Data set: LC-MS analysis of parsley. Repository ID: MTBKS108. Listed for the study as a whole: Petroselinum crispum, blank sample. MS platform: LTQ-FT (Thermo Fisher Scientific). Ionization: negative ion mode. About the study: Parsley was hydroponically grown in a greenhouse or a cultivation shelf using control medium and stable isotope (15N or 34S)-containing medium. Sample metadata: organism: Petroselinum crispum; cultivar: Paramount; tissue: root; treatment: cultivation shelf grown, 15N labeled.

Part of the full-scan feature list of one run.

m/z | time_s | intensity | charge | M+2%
547.131 | 2149 | 4.7e4 | 1 | 14
529.250 | 2151 | 2.5e4 | 1 | -
515.234 | 2155 | 5.5e4 | 1 | -
967.426 | 2162 | 2.9e4 | - | -
779.261 | 2164 | 1.3e4 | - | -
503.141 | 2164 | 1.1e4 | - | -
915.278 | 2166 | 5.2e4 | 1 | 14
873.231 | 2166 | 3.3e4 | 1 | -
591.157 | 2166 | 1.5e4 | 1 | -
751.267 | 2166 | 1.4e4 | 1 | -
520.131 | 2166 | 1.2e4 | 1 | -
899.304 | 2166 | 1.2e4 | - | -
741.188 | 2169 | 3.2e4 | 1 | -
705.261 | 2169 | 1.5e4 | 1 | -
677.193 | 2171 | 5.6e4 | 1 | 6
647.219 | 2171 | 2.6e4 | 1 | -
435.060 | 2171 | 2.3e4 | 1 | -
939.278 | 2171 | 1.4e4 | 1 | -
227.077 | 2171 | 1.2e4 | - | -
977.294 | 2171 | 1.1e4 | 1 | -
619.224 | 2173 | 3.1e4 | 1 | -
935.247 | 2173 | 2.3e4 | 1 | -
989.316 | 2173 | 1.9e4 | 1 | 15
455.132 | 2173 | 1.8e4 | 1 | -
735.235 | 2176 | 5.2e4 | - | -
497.151 | 2178 | 6.8e4 | 1 | -
511.203 | 2178 | 2.4e4 | 1 | -
293.124 | 2180 | 3.0e4 | - | -
415.088 | 2182 | 4.2e4 | 1 | -
613.177 | 2182 | 4.0e4 | 1 | 6
659.183 | 2182 | 3.0e4 | 1 | -
736.238 | 2182 | 1.6e4 | 1 | -
641.172 | 2182 | 1.3e4 | 1 | -
759.235 | 2185 | 1.3e4 | 1 | -
531.135 | 2187 | 2.2e4 | - | -
497.187 | 2192 | 5.5e4 | 1 | -
487.172 | 2192 | 3.9e4 | 1 | -
533.177 | 2192 | 1.8e4 | 1 | -
549.125 | 2194 | 1.6e4 | 1 | -
679.245 | 2194 | 1.2e4 | 1 | -
583.203 | 2197 | 6.4e4 | 1 | -
711.235 | 2197 | 1.7e4 | 1 | -
373.150 | 2197 | 1.2e4 | 1 | -
639.156 | 2199 | 4.5e4 | 1 | 7
431.119 | 2199 | 1.6e4 | 1 | -
525.219 | 2199 | 1.5e4 | 1 | -
677.229 | 2201 | 5.3e4 | 1 | -
665.230 | 2204 | 4.2e4 | 1 | -
431.156 | 2204 | 1.4e4 | 1 | -
609.203 | 2204 | 1.4e4 | 1 | -
559.239 | 2204 | 1.3e4 | 1 | -
227.077 | 2204 | 1.2e4 | - | -
771.198 | 2208 | 3.5e4 | 1 | 8
515.141 | 2208 | 3.3e4 | 1 | -
505.193 | 2208 | 2.1e4 | 1 | -
605.209 | 2210 | 2.1e4 | 1 | -
707.240 | 2210 | 2.0e4 | - | -
361.150 | 2215 | 2.6e4 | 1 | -
729.188 | 2215 | 1.4e4 | 1 | -
531.172 | 2215 | 1.2e4 | 1 | -
497.224 | 2215 | 1.2e4 | 1 | -
471.151 | 2222 | 3.5e4 | 1 | -
467.177 | 2226 | 5.1e4 | 1 | -
587.125 | 2226 | 2.1e4 | 1 | -
523.203 | 2226 | 1.2e4 | - | -
433.208 | 2228 | 2.2e4 | 1 | -
453.198 | 2228 | 1.7e4 | 1 | -
750.211 | 2228 | 1.5e4 | - | -
473.166 | 2233 | 2.1e4 | 1 | -
635.219 | 2235 | 1.5e4 | 1 | -
464.141 | 2237 | 5.3e4 | 1 | 9
437.122 | 2237 | 2.6e4 | 1 | 36
849.304 | 2237 | 2.3e4 | 1 | -
751.218 | 2237 | 1.8e4 | - | -
531.185 | 2239 | 4.9e4 | 1 | -
535.167 | 2239 | 2.3e4 | 1 | -
465.138 | 2239 | 2.0e4 | 1 | -
473.130 | 2242 | 1.5e4 | 1 | -
519.245 | 2242 | 1.5e4 | 1 | -
747.199 | 2244 | 1.8e4 | 1 | 35
861.303 | 2244 | 1.7e4 | 1 | -
595.297 | 2246 | 1.2e4 | 1 | -
227.077 | 2246 | 1.1e4 | - | -
495.208 | 2249 | 1.7e4 | 1 | -
551.177 | 2249 | 1.2e4 | 1 | -
405.050 | 2251 | 5.6e4 | 1 | -
487.146 | 2251 | 1.2e4 | 1 | -
613.235 | 2251 | 1.1e4 | - | -
509.151 | 2253 | 5.4e4 | - | -
423.159 | 2253 | 2.2e4 | 1 | -
531.136 | 2253 | 1.2e4 | 1 | -
509.224 | 2255 | 6.1e4 | 1 | -
355.099 | 2255 | 2.8e4 | 1 | -
785.263 | 2255 | 1.5e4 | 1 | -
921.271 | 2257 | 1.1e4 | 1 | -
879.332 | 2260 | 2.5e4 | 1 | -
565.214 | 2260 | 2.1e4 | 1 | -
485.224 | 2260 | 1.6e4 | 1 | -
691.191 | 2260 | 1.5e4 | 1 | -
821.254 | 2260 | 1.3e4 | 1 | 40
517.229 | 2260 | 1.2e4 | 1 | -
899.302 | 2262 | 4.4e4 | 1 | 11
997.357 | 2262 | 3.4e4 | 1 | 15
510.155 | 2262 | 1.2e4 | - | -
695.146 | 2265 | 4.8e4 | 1 | 7
537.198 | 2265 | 2.0e4 | 1 | -
561.183 | 2265 | 1.9e4 | 1 | -
573.175 | 2265 | 1.4e4 | 1 | 33
437.166 | 2269 | 1.4e4 | - | -
533.188 | 2272 | 2.1e4 | 1 | -
677.230 | 2272 | 1.8e4 | 1 | -
727.245 | 2272 | 1.6e4 | 1 | -
325.093 | 2272 | 1.2e4 | - | -
725.194 | 2272 | 1.1e4 | 1 | -
613.214 | 2274 | 1.7e4 | 1 | -
525.162 | 2276 | 2.9e4 | 1 | -
547.167 | 2279 | 6.4e4 | 1 | 5
505.193 | 2279 | 5.3e4 | 1 | 4
603.193 | 2279 | 2.8e4 | 1 | -
227.077 | 2279 | 1.3e4 | - | -
479.117 | 2281 | 2.5e4 | 1 | -
435.187 | 2281 | 1.3e4 | 1 | -
749.214 | 2283 | 5.4e4 | 1 | 6
361.150 | 2283 | 5.3e4 | 1 | -
899.356 | 2283 | 1.3e4 | 1 | -
763.230 | 2290 | 2.4e4 | 1 | -
713.230 | 2290 | 1.9e4 | 1 | -
671.219 | 2290 | 1.3e4 | 1 | -
725.157 | 2292 | 6.6e4 | 1 | 7
511.240 | 2292 | 3.4e4 | 1 | -
600.193 | 2292 | 2.7e4 | 1 | -
963.331 | 2292 | 2.6e4 | 1 | 24
667.237 | 2292 | 2.2e4 | - | -
379.119 | 2292 | 2.1e4 | 1 | -
883.304 | 2292 | 1.7e4 | 1 | -
931.304 | 2292 | 1.5e4 | 1 | -
259.077 | 2292 | 1.4e4 | - | -
424.128 | 2292 | 1.4e4 | - | -
1089.384 | 2294 | 2.8e4 | 1 | 19
1041.384 | 2294 | 2.5e4 | 1 | 19
597.182 | 2294 | 1.6e4 | 1 | -
485.224 | 2297 | 2.6e4 | 1 | -
227.077 | 2297 | 1.3e4 | - | -
509.224 | 2302 | 2.1e4 | 1 | -
517.156 | 2304 | 2.1e4 | 1 | -
827.188 | 2304 | 1.3e4 | 1 | -
315.054 | 2306 | 1.6e4 | 1 | -
543.136 | 2306 | 1.4e4 | 1 | -
221.049 | 2306 | 1.3e4 | - | -
801.210 | 2309 | 1.5e4 | 1 | -
497.224 | 2311 | 4.5e4 | 1 | -
327.108 | 2311 | 3.0e4 | 1 | -
747.199 | 2313 | 5.6e4 | 1 | 8
735.234 | 2313 | 1.2e4 | 1 | -
611.162 | 2316 | 6.7e4 | 1 | 6
221.049 | 2316 | 1.6e4 | 1 | -
649.234 | 2318 | 1.4e4 | 1 | -
363.166 | 2318 | 1.1e4 | - | -
485.224 | 2323 | 1.3e4 | - | -
499.203 | 2325 | 2.8e4 | 1 | -
699.250 | 2325 | 2.1e4 | 1 | -
681.229 | 2327 | 3.5e4 | 1 | 9
433.111 | 2327 | 2.5e4 | - | -
411.133 | 2327 | 1.3e4 | 1 | -
523.203 | 2330 | 1.4e4 | 1 | -
521.224 | 2332 | 2.5e4 | 1 | -
427.182 | 2335 | 4.8e4 | 1 | -
567.229 | 2335 | 2.0e4 | 1 | -
381.177 | 2335 | 1.4e4 | 1 | -
391.107 | 2335 | 1.4e4 | 1 | -
543.136 | 2335 | 1.2e4 | 1 | -
499.146 | 2337 | 2.2e4 | 1 | -
433.112 | 2339 | 5.5e4 | 1 | -
563.102 | 2339 | 4.0e4 | 1 | -
651.156 | 2339 | 3.1e4 | 1 | -
496.107 | 2339 | 2.2e4 | - | -
535.167 | 2339 | 1.7e4 | 1 | -
489.161 | 2339 | 1.3e4 | 1 | -
567.133 | 2339 | 1.2e4 | 1 | -
487.146 | 2342 | 3.5e4 | - | -
509.224 | 2342 | 2.4e4 | 1 | -
305.070 | 2342 | 1.9e4 | 1 | -
739.189 | 2342 | 1.8e4 | 1 | -
517.156 | 2344 | 4.1e4 | 1 | -
811.193 | 2346 | 4.7e4 | 1 | 8
635.245 | 2349 | 4.0e4 | 1 | -
583.203 | 2349 | 2.4e4 | 1 | -
463.255 | 2349 | 1.3e4 | 1 | -
499.159 | 2351 | 1.5e4 | 1 | -
729.250 | 2351 | 1.4e4 | 1 | -
725.156 | 2358 | 5.0e4 | 1 | 6
181.071 | 2358 | 1.3e4 | - | -
721.234 | 2360 | 2.4e4 | 1 | -
607.170 | 2362 | 1.3e4 | 1 | -
505.193 | 2365 | 3.0e4 | 1 | -
787.267 | 2370 | 3.7e4 | 1 | -
751.230 | 2370 | 2.9e4 | 1 | -
551.141 | 2370 | 1.1e4 | - | -
1203.416 | 2372 | 4.5e4 | 1 | 28
501.162 | 2372 | 3.6e4 | 1 | -
